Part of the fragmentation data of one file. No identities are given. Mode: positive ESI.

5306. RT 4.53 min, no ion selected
#m/z (Th)	Abund
184.100	100

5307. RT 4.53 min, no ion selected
#m/z (Th)	Abund
623.500	100

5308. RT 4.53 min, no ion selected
#m/z (Th)	Abund
570.600	100

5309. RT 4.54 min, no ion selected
#m/z (Th)	Abund
184.100	100

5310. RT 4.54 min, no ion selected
#m/z (Th)	Abund
603.500	100

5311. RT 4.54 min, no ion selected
#m/z (Th)	Abund
184.100	100

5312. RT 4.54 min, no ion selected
#m/z (Th)	Abund
575.500	100

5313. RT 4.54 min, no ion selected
#m/z (Th)	Abund
346.300	100

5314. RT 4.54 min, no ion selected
#m/z (Th)	Abund
184.100	100

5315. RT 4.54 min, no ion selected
#m/z (Th)	Abund
184.100	100

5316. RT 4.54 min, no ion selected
#m/z (Th)	Abund
184.100	100

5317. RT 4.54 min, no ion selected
#m/z (Th)	Abund
184.100	100

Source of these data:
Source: Mus musculus
Acquired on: Agilent 6460 QQQ
Study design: Mouse liver metabolites were mixed with condensates of the MED1 low-complexity domain and phage lambda RNA. Input, aqueous and condensate phases were compared to quantify phospholipid enrichment using isotope-labelled standards. Subsets varied the timing of metabolite addition and the heat step.
Fraction: condensate
Treatment: MED1 low-complexity domain with 150 nM RNA
Extract: no heat step
Metabolite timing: added before incubation
Method: standard dilution 1 in 300
Material: liver metabolite extract with MED1 condensates
Data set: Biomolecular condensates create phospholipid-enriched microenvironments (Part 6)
